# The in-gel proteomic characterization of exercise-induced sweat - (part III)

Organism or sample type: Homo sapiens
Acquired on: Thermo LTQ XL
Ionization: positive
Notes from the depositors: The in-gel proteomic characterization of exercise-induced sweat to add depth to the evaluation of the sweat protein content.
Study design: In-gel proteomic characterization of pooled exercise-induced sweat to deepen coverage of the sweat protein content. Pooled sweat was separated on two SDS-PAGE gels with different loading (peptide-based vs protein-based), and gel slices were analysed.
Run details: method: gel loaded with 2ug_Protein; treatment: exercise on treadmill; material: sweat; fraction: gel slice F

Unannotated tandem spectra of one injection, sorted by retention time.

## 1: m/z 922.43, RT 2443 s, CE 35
**Tall (40-100%)** 678.49, 807.44
**Medium (10-40%)** 789.36, 903.83, 904.63, 905.54
**Short (0-10%)** 790.44, 849.65, 857.87, 863.65, 878.55, 893.13, 900.38, 906.84

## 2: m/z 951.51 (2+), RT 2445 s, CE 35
**Tall (40-100%)** 714.49, 914.59
**Medium (10-40%)** 715.52, 813.56, 915.60, 988.53, 1013.74, 1114.73, 1152.54, 1170.54, 1188.69, 1324.88, 1325.89
**Short (0-10%)** 578.22, 788.34, 814.62, 836.79, 889.29, 920.32, 932.52, 933.75, 970.53, 989.70, 1045.50, 1089.57, 1115.75, 1171.57, 1189.76, 1640.67

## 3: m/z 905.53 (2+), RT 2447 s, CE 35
**Tall (40-100%)** 1184.68
**Medium (10-40%)** 626.44, 698.52, 1112.58
**Short (0-10%)** 527.29, 537.26, 581.52, 598.49, 608.38, 811.73, 886.59, 887.60, 999.69, 1397.80, 1421.67

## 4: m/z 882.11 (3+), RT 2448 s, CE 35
**Tall (40-100%)** 813.73, 986.57, 987.30, 1164.88
**Medium (10-40%)** 656.39, 673.41, 819.68, 849.98, 861.87, 864.17, 864.79, 869.78, 870.68, 943.05, 943.75, 1043.49, 1065.97, 1100.45, 1229.02
**Short (0-10%)** 726.11, 743.29, 805.16, 808.10, 828.77, 835.93, 848.74, 855.49, 856.36, 863.33, 865.70, 978.09, 1130.40, 1156.06, 1165.75, 1210.75, 1220.47

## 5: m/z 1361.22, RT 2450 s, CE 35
**Tall (40-100%)** 1324.55, 1326.32
**Medium (10-40%)** 894.51, 905.19, 944.07, 967.88, 1088.87, 1108.73, 1134.07, 1152.85, 1233.98, 1257.43, 1262.37, 1264.87, 1290.57, 1302.72, 1316.59, 1318.01, 1319.34, 1338.45, 1342.78, 1343.48, 1345.44

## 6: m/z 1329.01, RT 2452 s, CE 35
**Tall (40-100%)** 841.91, 1034.75, 1052.39, 1100.68, 1280.29, 1296.20, 1310.23, 1310.84
**Medium (10-40%)** 1042.77, 1109.58, 1119.19, 1192.14, 1200.84, 1255.10, 1257.46, 1260.56, 1274.38, 1290.43, 1292.33, 1298.02, 1306.41, 1311.76, 1314.20

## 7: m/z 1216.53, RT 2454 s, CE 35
**Tall (40-100%)** 606.23, 753.16
**Medium (10-40%)** 350.12, 464.33, 490.99, 605.63, 611.40, 1198.56
**Short (0-10%)** 426.09, 446.31, 543.24, 725.08, 726.37, 752.53, 889.46, 916.31, 1052.51

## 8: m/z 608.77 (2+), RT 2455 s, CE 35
**Tall (40-100%)** 301.22, 464.31, 726.46, 753.11, 916.35
**Medium (10-40%)** 350.40, 462.89, 480.87, 491.01, 590.28, 591.29, 599.01, 889.40, 915.70
**Short (0-10%)** 279.12, 327.62, 349.69, 351.12, 352.20, 378.38, 445.29, 472.09, 481.81, 493.34, 521.58, 548.97, 565.83, 572.98, 581.42, 592.48, 599.87, 898.20, 1013.44

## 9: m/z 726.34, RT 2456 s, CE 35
**Tall (40-100%)** 301.27
**Medium (10-40%)** 283.30, 464.34, 611.38
**Short (0-10%)** 446.28, 708.45, 709.41

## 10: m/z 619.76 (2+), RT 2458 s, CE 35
**Tall (40-100%)** 301.23, 556.26, 610.84, 748.47, 911.44, 938.41, 1110.46
**Medium (10-40%)** 323.42, 485.20, 486.38, 490.95, 491.95, 505.31, 513.29, 601.96, 606.23, 610.05, 611.47, 633.43, 730.52, 747.80, 889.44, 910.31, 982.50, 1092.48
**Short (0-10%)** 283.25, 350.10, 464.44, 555.47, 601.00, 726.30, 753.21, 775.35, 893.50, 939.46, 1216.66

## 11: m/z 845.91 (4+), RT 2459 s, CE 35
**Tall (40-100%)** 573.00, 1062.72, 1079.08, 1119.27
**Medium (10-40%)** 708.75, 746.49, 813.24, 827.41, 828.45, 833.68, 1046.03, 1144.71, 1145.75
**Short (0-10%)** 563.94, 731.45, 737.12, 772.43, 798.67, 810.11, 812.51, 814.35, 815.61, 816.80, 818.75, 825.41, 829.74, 831.70, 884.27, 1005.06, 1008.28, 1047.49, 1073.19, 1127.85

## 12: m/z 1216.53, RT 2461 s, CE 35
**Tall (40-100%)** 606.10, 753.15
**Medium (10-40%)** 350.08, 464.28, 491.02, 611.33, 1198.70
**Short (0-10%)** 426.24, 446.39, 543.23, 725.01, 726.45, 889.54, 916.25, 1052.50

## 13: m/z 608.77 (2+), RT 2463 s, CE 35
**Tall (40-100%)** 301.25, 464.37, 590.13, 591.27, 726.27, 753.26, 916.17
**Medium (10-40%)** 327.87, 349.90, 351.42, 480.73, 490.34, 491.38, 493.18, 517.02, 521.45, 527.35, 528.25, 537.35, 538.22, 548.83, 562.99, 564.04, 569.46, 572.16, 573.17, 574.50, 580.18, 588.15, 592.34, 598.93, 599.83, 697.00, 790.34, 791.23, 889.54

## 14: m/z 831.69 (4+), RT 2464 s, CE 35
**Tall (40-100%)** 758.57, 759.80, 773.32, 818.73, 1001.87, 1058.37
**Medium (10-40%)** 379.75, 590.33, 597.09, 605.40, 606.02, 653.23, 760.77, 780.25, 798.63, 813.55, 814.47, 816.20, 816.84, 817.94, 881.86, 882.82, 887.31, 932.60, 944.08, 947.75, 983.89, 1001.13, 1004.18, 1009.61, 1045.60, 1069.45, 1108.68, 1240.98, 1275.36, 1283.97

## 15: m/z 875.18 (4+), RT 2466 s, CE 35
**Tall (40-100%)** 544.35, 759.44, 804.56, 1087.66, 1206.17
**Medium (10-40%)** 446.37, 516.42, 594.20, 611.23, 615.35, 629.27, 675.21, 710.45, 727.35, 728.46, 760.35, 771.57, 830.68, 843.53, 853.98, 856.62, 857.56, 858.45, 924.50, 971.51, 972.27, 1056.14, 1088.82, 1090.13, 1156.65, 1206.79
**Short (0-10%)** 357.34, 500.28, 601.46, 1004.20, 1055.43

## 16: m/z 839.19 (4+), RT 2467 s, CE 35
**Tall (40-100%)** 758.53, 770.85, 825.78, 826.58
**Medium (10-40%)** 481.39, 661.67, 719.66, 759.53, 764.90, 808.35, 809.09, 818.00, 821.40, 822.31, 823.61, 854.56, 860.38, 861.09, 896.51, 988.04, 998.76, 1016.82, 1077.08, 1299.12
**Short (0-10%)** 379.82, 653.58, 662.52, 727.38, 798.92, 812.46, 815.08, 890.57, 897.55, 1077.89, 1212.06, 1290.33

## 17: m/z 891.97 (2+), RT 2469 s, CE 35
**Tall (40-100%)** 770.94, 1087.64
**Medium (10-40%)** 678.39, 696.38, 771.60, 1088.68, 1186.68
**Short (0-10%)** 355.13, 454.23, 579.26, 583.33, 597.34, 697.43, 728.49, 1187.69

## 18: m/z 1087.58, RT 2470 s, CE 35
**Tall (40-100%)** 728.47
**Medium (10-40%)** 481.29, 727.33, 840.47
**Short (0-10%)** 368.23, 710.51, 843.51, 941.44, 1069.55

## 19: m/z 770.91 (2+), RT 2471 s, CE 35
**Tall (40-100%)** 1087.59
**Medium (10-40%)** 426.23, 454.22, 728.53
**Short (0-10%)** 355.16, 813.37, 1088.68, 1186.70

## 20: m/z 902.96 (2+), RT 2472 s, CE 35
**Tall (40-100%)** 728.54, 782.04, 782.65, 1059.60, 1077.56, 1109.64
**Medium (10-40%)** 729.56, 750.54, 893.98, 1060.64, 1078.63, 1087.67, 1110.70, 1208.77
**Short (0-10%)** 355.12, 454.16, 579.35, 597.39, 678.37, 696.36, 698.08, 700.40, 718.38, 751.59, 835.54, 838.46, 839.20, 884.99, 885.74, 1088.77, 1091.59, 1092.68, 1209.78, 1394.78, 1557.80, 1558.83

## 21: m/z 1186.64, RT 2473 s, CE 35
**Tall (40-100%)** 728.55
**Medium (10-40%)** 727.91, 843.46, 939.49, 1168.73
**Short (0-10%)** 368.12, 481.30, 580.36, 710.46, 826.51, 840.38, 990.63, 1022.55, 1058.69, 1168.11

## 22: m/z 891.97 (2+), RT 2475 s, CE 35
**Tall (40-100%)** 771.23, 1087.66
**Medium (10-40%)** 678.34, 696.38, 1088.69, 1186.64
**Short (0-10%)** 355.13, 454.25, 579.17, 583.30, 597.28, 697.44, 728.62, 1187.69

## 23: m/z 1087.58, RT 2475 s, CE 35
**Tall (40-100%)** 728.54
**Medium (10-40%)** 481.36, 727.47, 840.40
**Short (0-10%)** 368.17, 710.52, 843.44, 941.49, 1069.65

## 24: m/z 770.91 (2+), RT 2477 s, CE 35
**Tall (40-100%)** 1087.63
**Medium (10-40%)** 355.18, 426.33, 454.19, 728.48
**Short (0-10%)** 544.40, 813.36, 1186.70

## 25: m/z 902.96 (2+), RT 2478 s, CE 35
**Tall (40-100%)** 728.48, 782.21, 1059.65, 1077.60, 1109.61
**Medium (10-40%)** 729.49, 750.59, 835.54, 838.94, 894.29, 1060.67, 1078.66, 1110.67, 1208.75
**Short (0-10%)** 355.23, 426.25, 454.31, 579.37, 583.41, 678.34, 696.40, 697.95, 700.35, 718.32, 783.24, 872.26, 885.06, 885.78, 1087.64, 1088.61, 1091.60, 1209.78, 1557.80

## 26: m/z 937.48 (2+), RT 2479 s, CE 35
**Tall (40-100%)** 1449.73
**Medium (10-40%)** 675.46, 725.42, 776.49, 875.52, 881.09, 1061.62, 1148.65
**Short (0-10%)** 312.21, 397.27, 425.28, 674.52, 774.99, 1098.50, 1181.47, 1199.49, 1295.74, 1352.65, 1450.86

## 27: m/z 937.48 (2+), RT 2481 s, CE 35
**Tall (40-100%)** 1449.80
**Medium (10-40%)** 675.52, 725.50, 776.45, 875.54, 1061.63, 1148.65, 1450.84
**Short (0-10%)** 312.11, 397.28, 425.33, 674.49, 775.13, 881.05, 914.78, 1098.48, 1181.58, 1199.56, 1352.62, 1431.83

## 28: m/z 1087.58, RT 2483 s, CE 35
**Tall (40-100%)** 728.49
**Medium (10-40%)** 481.34, 727.42, 840.62, 1069.62
**Short (0-10%)** 368.25, 710.46, 843.53, 941.45

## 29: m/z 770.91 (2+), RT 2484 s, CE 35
**Tall (40-100%)** 1087.64
**Medium (10-40%)** 355.14, 426.24, 454.24, 728.51
**Short (0-10%)** 813.42, 1186.80

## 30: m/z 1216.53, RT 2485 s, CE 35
**Tall (40-100%)** 606.18
**Medium (10-40%)** 350.03, 464.36, 490.99, 611.31, 753.33, 1198.74
**Short (0-10%)** 446.25, 462.72, 724.84, 726.53, 752.65, 889.54, 916.32, 1052.84, 1197.74
